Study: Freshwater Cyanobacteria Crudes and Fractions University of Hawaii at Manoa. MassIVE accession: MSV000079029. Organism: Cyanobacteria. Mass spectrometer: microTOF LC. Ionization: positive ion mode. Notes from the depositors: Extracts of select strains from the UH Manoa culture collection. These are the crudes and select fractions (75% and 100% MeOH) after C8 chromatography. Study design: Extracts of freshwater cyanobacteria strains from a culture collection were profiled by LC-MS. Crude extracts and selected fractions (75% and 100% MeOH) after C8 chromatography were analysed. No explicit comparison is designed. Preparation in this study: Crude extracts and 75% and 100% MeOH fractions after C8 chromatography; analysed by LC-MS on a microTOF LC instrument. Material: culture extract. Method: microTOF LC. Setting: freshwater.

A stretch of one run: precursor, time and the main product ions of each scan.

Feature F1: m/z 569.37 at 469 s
- [313.28:6]
- [420.90:6]
- [432.04:5]
- [465.29:6]
- [507.34:16]
- [509.36:6]
- [510.34:6]
- [539.37:5]
- [567.37:5]
- [569.38:100]

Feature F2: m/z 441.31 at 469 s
- [159.48:10]
- [222.91:11]
- [251.19:10]
- [307.64:12]
- [314.28:14]
- [315.17:25]
- [333.90:10]
- [343.70:14]
- [399.11:10]
- [441.30:100]

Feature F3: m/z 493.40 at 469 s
- [211.06:6]
- [232.96:7]
- [254.88:7]
- [266.57:7]
- [366.16:7]
- [377.17:7]
- [430.88:7]
- [449.38:10]
- [491.29:6]
- [493.40:100]

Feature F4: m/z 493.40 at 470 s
- [182.03:15]
- [215.11:14]
- [351.18:16]
- [402.78:9]
- [449.37:21]
- [455.29:9]
- [456.27:10]
- [490.35:10]
- [491.35:10]
- [493.40:100]

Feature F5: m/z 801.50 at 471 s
- [313.28:25]
- [467.75:20]
- [497.31:32]
- [627.48:39]
- [628.50:30]
- [629.49:100]
- [630.48:28]
- [631.48:22]
- [799.50:44]
- [801.50:41]

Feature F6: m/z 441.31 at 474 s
- [276.11:8]
- [298.69:9]
- [310.74:11]
- [339.25:8]
- [355.22:8]
- [373.28:9]
- [385.09:9]
- [403.15:9]
- [411.12:8]
- [441.31:100]

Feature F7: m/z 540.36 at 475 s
- [239.23:29]
- [353.24:27]
- [413.26:21]
- [413.81:21]
- [423.91:22]
- [444.75:21]
- [459.82:21]
- [496.23:23]
- [496.33:31]
- [540.37:100]

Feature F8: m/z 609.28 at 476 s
- [435.22:14]
- [450.25:9]
- [463.22:9]
- [477.25:21]
- [478.24:14]
- [480.88:9]
- [514.81:8]
- [550.27:39]
- [551.27:18]
- [609.28:100]

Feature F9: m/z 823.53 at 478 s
- [198.98:10]
- [313.28:15]
- [349.20:11]
- [497.32:16]
- [511.25:11]
- [599.47:8]
- [600.50:9]
- [765.51:8]
- [821.52:25]
- [823.53:100]

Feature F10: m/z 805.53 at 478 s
- [184.07:13]
- [198.98:12]
- [295.20:13]
- [313.27:13]
- [331.22:14]
- [497.32:30]
- [549.28:13]
- [630.50:17]
- [803.52:15]
- [805.53:100]

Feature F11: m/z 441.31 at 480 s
- [229.15:7]
- [276.18:9]
- [286.09:8]
- [313.22:6]
- [314.21:7]
- [315.17:18]
- [331.23:8]
- [395.22:7]
- [439.33:19]
- [441.31:100]

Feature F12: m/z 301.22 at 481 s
- [190.38:11]
- [236.21:14]
- [237.23:14]
- [257.26:100]
- [259.27:15]
- [275.26:18]
- [276.26:14]
- [282.22:15]
- [299.17:14]
- [301.22:38]
